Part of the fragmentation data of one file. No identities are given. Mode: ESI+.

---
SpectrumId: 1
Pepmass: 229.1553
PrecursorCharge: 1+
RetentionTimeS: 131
masses: [58.0609, 59.0686, 60.0765, 70.0605, 114.0494, 114.0860, 116.0654, 124.0698, 126.0858, 142.0803, 170.0755]
heights: [12, 4, 28, 73, 11, 3, 2, 12, 4, 100, 3]

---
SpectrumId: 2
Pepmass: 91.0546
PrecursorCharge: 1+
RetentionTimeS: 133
masses: [41.0346, 51.0179, 63.0177, 65.0335]
heights: [10, 4, 5, 100]

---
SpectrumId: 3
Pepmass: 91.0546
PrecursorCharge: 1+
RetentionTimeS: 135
masses: [41.0332, 51.0169, 63.0167, 65.0322]
heights: [7, 5, 7, 100]

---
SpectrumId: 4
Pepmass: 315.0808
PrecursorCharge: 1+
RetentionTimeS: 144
masses: [72.0743, 137.0966, 138.0455, 154.0034, 160.0519, 163.0753, 167.0588, 168.0185, 182.0342, 183.0433, 195.0638, 211.0525, 239.0556, 253.0623, 256.0583, 257.0664, 271.0775]
heights: [5, 10, 4, 3, 8, 3, 3, 3, 100, 3, 3, 6, 14, 5, 4, 56, 3]

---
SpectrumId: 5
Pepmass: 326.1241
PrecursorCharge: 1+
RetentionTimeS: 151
masses: [57.0295, 69.0305, 85.0252, 87.0271, 97.0242, 107.0452, 112.0359, 119.0447, 123.0387, 127.0343, 136.0714, 138.0513, 143.0528, 144.0610, 147.0395, 148.0715, 160.0721, 161.0639, 165.0504, 182.0765, 192.0618, 194.0775, 202.0675, 218.0740, 260.0881, 262.1016, 280.1131, 308.1089]
heights: [13, 15, 18, 13, 17, 19, 10, 18, 21, 16, 52, 12, 8, 24, 16, 65, 9, 31, 81, 50, 8, 16, 28, 9, 13, 16, 100, 73]

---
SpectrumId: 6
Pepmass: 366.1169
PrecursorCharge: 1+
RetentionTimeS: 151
masses: [80.9585, 85.0233, 104.1011, 111.0244, 113.0151, 129.0251, 143.0267, 167.0271, 168.0608, 184.0497, 185.0683, 186.0776, 192.0322, 201.0578, 202.0676, 204.0597, 216.0569, 246.0690, 247.0721, 250.0823, 268.0891, 276.0772, 286.1007, 304.1132, 322.1202, 330.0922, 348.1003, 366.1115]
heights: [2, 3, 2, 2, 3, 2, 19, 3, 3, 2, 2, 3, 2, 10, 6, 19, 4, 39, 8, 2, 5, 4, 17, 8, 14, 9, 10, 100]

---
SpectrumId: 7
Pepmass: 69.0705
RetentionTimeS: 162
masses: [41.0389, 42.0342, 49.0803, 49.9866, 67.0528]
heights: [100, 3, 6, 4, 3]

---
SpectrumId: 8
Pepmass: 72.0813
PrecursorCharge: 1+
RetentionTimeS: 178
masses: [42.0341, 44.0500, 53.0387, 55.0546, 55.9578, 56.0503, 57.0581, 72.0807]
heights: [39, 7, 2, 41, 10, 35, 100, 14]

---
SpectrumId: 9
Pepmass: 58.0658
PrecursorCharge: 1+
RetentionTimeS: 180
masses: [41.0392, 42.0342, 43.0424, 56.0497, 58.0654]
heights: [33, 87, 100, 3, 75]

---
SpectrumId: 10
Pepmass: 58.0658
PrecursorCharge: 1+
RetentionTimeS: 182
masses: [41.0390, 42.0343, 43.0422, 56.0509, 58.0655]
heights: [47, 100, 97, 5, 99]

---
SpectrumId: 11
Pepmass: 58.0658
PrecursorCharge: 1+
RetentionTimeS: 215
masses: [41.0390, 42.0344, 43.0421, 58.0658]
heights: [60, 75, 100, 37]

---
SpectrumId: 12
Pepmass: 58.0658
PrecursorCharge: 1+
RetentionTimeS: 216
masses: [41.0394, 42.0346, 43.0422, 45.9748, 58.0656]
heights: [65, 100, 80, 6, 57]

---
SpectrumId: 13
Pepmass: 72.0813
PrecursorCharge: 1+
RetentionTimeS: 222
masses: [42.0341, 43.9530, 44.0504, 53.0389, 55.0544, 55.9562, 56.0496, 57.0581, 70.0628, 72.0813]
heights: [43, 3, 3, 4, 44, 4, 29, 100, 3, 20]

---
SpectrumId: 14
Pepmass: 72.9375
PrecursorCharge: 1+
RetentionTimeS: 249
masses: [41.0259, 41.0392, 42.0338, 42.9990, 43.0384, 44.9793, 44.9918, 53.0377, 55.0192, 55.0542, 55.9345, 55.9573, 56.0496, 56.0559, 57.0568, 58.0612, 72.9371]
heights: [2, 6, 19, 2, 10, 6, 5, 8, 4, 11, 100, 4, 8, 7, 21, 16, 95]

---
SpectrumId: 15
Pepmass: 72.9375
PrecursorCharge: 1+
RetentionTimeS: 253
masses: [42.0329, 44.9962, 55.0537, 55.9347, 56.0573, 57.0577, 58.0609, 72.9370]
heights: [7, 4, 5, 100, 11, 58, 13, 97]

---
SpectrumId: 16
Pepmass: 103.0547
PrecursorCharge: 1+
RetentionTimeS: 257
masses: [51.0238, 77.0395, 103.0548]
heights: [14, 100, 13]

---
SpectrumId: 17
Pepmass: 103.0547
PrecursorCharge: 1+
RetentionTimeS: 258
masses: [51.0136, 77.0278]
heights: [16, 100]

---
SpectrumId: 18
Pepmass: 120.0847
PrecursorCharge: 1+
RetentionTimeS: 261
masses: [42.0249, 51.0133, 77.0275, 91.0423, 93.0578, 102.0339, 103.0424]
heights: [3, 2, 55, 22, 7, 2, 100]

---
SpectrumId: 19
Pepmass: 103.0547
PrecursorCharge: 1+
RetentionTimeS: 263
masses: [51.0135, 77.0277]
heights: [16, 100]

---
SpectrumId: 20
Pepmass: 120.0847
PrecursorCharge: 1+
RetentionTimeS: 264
masses: [42.0251, 51.0135, 77.0277, 91.0426, 93.0581, 102.0342, 103.0426]
heights: [3, 2, 55, 22, 7, 2, 100]

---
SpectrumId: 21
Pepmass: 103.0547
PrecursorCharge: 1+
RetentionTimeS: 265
masses: [51.0134, 77.0274]
heights: [16, 100]

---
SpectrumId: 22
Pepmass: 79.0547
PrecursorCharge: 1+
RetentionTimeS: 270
masses: [51.0133, 53.0289, 77.0272]
heights: [46, 8, 100]

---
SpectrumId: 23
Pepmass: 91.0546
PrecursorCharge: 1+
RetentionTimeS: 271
masses: [41.0299, 51.0135, 63.0123, 65.0281]
heights: [11, 4, 6, 100]

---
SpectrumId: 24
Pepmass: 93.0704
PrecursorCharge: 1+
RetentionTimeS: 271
masses: [51.0134, 65.0278, 77.0272, 78.0350, 91.0420]
heights: [41, 6, 100, 5, 27]

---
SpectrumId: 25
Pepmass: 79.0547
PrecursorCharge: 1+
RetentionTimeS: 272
masses: [51.0133, 53.0290, 77.0273]
heights: [51, 9, 100]

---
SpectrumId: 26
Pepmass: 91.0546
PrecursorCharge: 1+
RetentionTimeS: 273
masses: [41.0297, 51.0130, 63.0122, 65.0281]
heights: [11, 7, 9, 100]

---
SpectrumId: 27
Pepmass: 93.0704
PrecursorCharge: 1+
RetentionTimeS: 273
masses: [41.0296, 51.0133, 65.0277, 66.0357, 77.0272, 78.0348, 91.0419]
heights: [3, 37, 9, 2, 100, 3, 18]

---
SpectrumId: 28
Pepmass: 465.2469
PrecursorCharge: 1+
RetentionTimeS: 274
masses: [84.0688, 120.0675, 121.0717, 127.0370, 129.0889, 130.0730, 144.0631, 147.0992, 172.0581, 173.0602, 177.0888, 210.0353, 260.0883, 274.1044, 276.1555, 291.1289, 294.1667, 301.1226, 302.0998, 319.1261, 320.1279, 351.1894, 403.1873, 430.1943, 431.1875, 447.2212, 448.2071, 449.2093]
heights: [28, 100, 4, 6, 44, 23, 12, 72, 84, 5, 6, 5, 4, 8, 6, 8, 47, 6, 9, 69, 4, 44, 5, 18, 4, 8, 80, 10]

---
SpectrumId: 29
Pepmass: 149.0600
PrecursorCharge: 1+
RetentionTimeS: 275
masses: [43.0090, 51.0136, 77.0275, 79.0430, 91.0423, 93.0580, 103.0422, 105.0574, 107.0372, 121.0518]
heights: [2, 3, 52, 95, 9, 11, 100, 2, 9, 2]

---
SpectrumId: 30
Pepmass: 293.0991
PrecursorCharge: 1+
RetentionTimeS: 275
masses: [56.0400, 60.0340, 74.0489, 86.0487, 88.0276, 102.0429, 104.0585, 114.0427, 132.0525, 160.0468, 161.0181]
heights: [2, 6, 7, 9, 14, 5, 3, 15, 100, 86, 13]

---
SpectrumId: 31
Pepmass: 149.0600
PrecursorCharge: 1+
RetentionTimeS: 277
masses: [43.0092, 51.0136, 77.0275, 79.0431, 91.0426, 93.0582, 102.0345, 103.0421, 107.0371, 121.0527]
heights: [3, 5, 56, 95, 10, 12, 2, 100, 8, 2]

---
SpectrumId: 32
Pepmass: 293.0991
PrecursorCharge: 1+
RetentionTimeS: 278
masses: [56.0393, 60.0344, 74.0488, 86.0486, 88.0272, 102.0424, 114.0429, 132.0524, 160.0470, 161.0185, 247.0774]
heights: [4, 3, 10, 12, 11, 5, 17, 100, 81, 11, 2]

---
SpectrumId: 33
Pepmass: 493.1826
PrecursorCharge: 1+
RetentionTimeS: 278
masses: [120.0679, 121.0714, 152.0571, 166.0726, 167.0760]
heights: [33, 3, 12, 100, 3]

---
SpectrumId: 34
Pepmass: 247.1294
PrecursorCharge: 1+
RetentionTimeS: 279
masses: [55.0443, 72.0698, 84.0326, 102.0431, 118.0731, 130.0371, 156.0883, 184.0826, 230.0894]
heights: [5, 100, 54, 3, 14, 9, 5, 15, 3]

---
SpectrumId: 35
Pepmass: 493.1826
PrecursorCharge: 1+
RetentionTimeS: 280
masses: [120.0680, 149.0456, 152.0571, 166.0727, 167.0753]
heights: [42, 2, 13, 100, 5]

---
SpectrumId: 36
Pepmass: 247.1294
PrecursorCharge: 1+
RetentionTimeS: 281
masses: [55.0449, 72.0703, 84.0332, 118.0741, 130.0372, 156.0882, 184.0832, 230.0887]
heights: [3, 100, 55, 23, 6, 5, 19, 3]

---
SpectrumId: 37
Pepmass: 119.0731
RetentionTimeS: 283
masses: [41.0307, 42.0251, 51.0126, 56.0483, 58.0555, 59.0601, 60.0653, 62.0059, 62.9718, 65.0274, 77.0278, 78.0352, 90.8909, 91.0425, 92.0475, 93.0576, 102.0347, 103.0422, 103.9109, 104.0378, 117.0432]
heights: [3, 6, 3, 2, 4, 3, 5, 2, 9, 8, 66, 4, 18, 85, 11, 11, 7, 100, 3, 15, 8]

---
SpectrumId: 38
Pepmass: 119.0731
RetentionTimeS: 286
masses: [42.0301, 51.0177, 58.0593, 59.0672, 60.0732, 60.9801, 62.9767, 65.0334, 77.0329, 78.0404, 90.8968, 91.0482, 92.0536, 93.0635, 102.0409, 103.0479, 104.0424, 117.0496]
heights: [2, 4, 4, 6, 4, 3, 12, 5, 52, 5, 21, 69, 11, 11, 3, 100, 10, 3]

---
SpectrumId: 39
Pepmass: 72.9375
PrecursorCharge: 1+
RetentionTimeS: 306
masses: [42.0348, 43.0174, 44.0218, 44.9798, 44.9923, 45.0111, 53.0377, 53.9391, 54.0420, 55.0548, 55.9345, 56.0499, 57.0569, 72.9369]
heights: [10, 4, 3, 2, 5, 3, 2, 3, 6, 8, 66, 6, 13, 100]

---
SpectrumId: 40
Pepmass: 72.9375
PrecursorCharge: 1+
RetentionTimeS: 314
masses: [42.0340, 44.9920, 55.0541, 55.9346, 56.0499, 56.9642, 57.0571, 58.0603, 72.9375]
heights: [8, 14, 3, 100, 21, 8, 27, 4, 78]

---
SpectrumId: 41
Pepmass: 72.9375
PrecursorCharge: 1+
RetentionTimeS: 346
masses: [43.0175, 43.0370, 44.0364, 44.9978, 45.0332, 53.0382, 55.9344, 56.0488, 57.0579, 60.9858, 72.9376]
heights: [2, 4, 2, 6, 7, 3, 100, 5, 13, 4, 84]

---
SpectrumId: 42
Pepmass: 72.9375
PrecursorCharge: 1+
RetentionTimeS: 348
masses: [42.0357, 43.0172, 45.0153, 55.0545, 55.9347, 56.0495, 56.9655, 57.0582, 57.9871, 58.0613, 72.9372]
heights: [2, 2, 5, 14, 90, 16, 4, 14, 8, 4, 100]

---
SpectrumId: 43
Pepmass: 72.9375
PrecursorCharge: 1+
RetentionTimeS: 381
masses: [42.0334, 43.0017, 44.9982, 55.0541, 55.9348, 56.0501, 56.9658, 57.0570, 72.9374]
heights: [3, 5, 4, 16, 96, 7, 5, 5, 100]

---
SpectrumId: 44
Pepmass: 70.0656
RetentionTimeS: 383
masses: [41.0398, 42.0369, 43.0313, 43.0555, 44.0496, 53.0380, 56.9667, 70.0658]
heights: [15, 11, 5, 7, 1, 4, 2, 100]

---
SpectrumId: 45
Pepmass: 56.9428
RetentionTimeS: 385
masses: [42.0338, 42.9547, 56.9432]
heights: [17, 8, 100]

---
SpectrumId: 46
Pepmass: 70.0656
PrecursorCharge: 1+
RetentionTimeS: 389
masses: [42.0327, 43.0546, 49.0806, 53.0380, 54.0343, 68.0460, 70.0658]
heights: [2, 12, 3, 4, 14, 2, 100]

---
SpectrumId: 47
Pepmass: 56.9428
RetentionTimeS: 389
masses: [41.0270, 42.0348, 44.5449, 56.9423]
heights: [5, 30, 6, 100]

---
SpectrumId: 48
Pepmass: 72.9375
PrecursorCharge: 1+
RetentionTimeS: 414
masses: [42.0347, 43.0007, 43.9852, 45.0337, 55.0544, 55.9347, 56.0490, 56.9654, 57.0574, 58.0603, 72.9374]
heights: [11, 2, 2, 2, 4, 75, 3, 4, 5, 3, 100]

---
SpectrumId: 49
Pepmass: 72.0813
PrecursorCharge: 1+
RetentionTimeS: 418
masses: [42.0351, 44.0499, 53.4929, 55.0543, 55.9342, 55.9578, 56.0504, 56.9636, 57.0581, 57.0868, 57.5214, 72.0809]
heights: [69, 10, 2, 91, 13, 9, 32, 2, 100, 2, 4, 31]

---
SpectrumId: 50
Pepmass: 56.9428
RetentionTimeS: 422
masses: [42.0348, 42.0599, 56.9423]
heights: [44, 4, 100]

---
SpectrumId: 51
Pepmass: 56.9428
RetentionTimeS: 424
masses: [42.0346, 56.9430]
heights: [18, 100]

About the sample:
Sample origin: Homo sapiens
Mass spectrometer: 6545 Q-TOF LC/MS
Sample: dose: 40 uL injection
Title: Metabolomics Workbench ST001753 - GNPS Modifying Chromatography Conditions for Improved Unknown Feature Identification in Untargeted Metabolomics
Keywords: GNPS
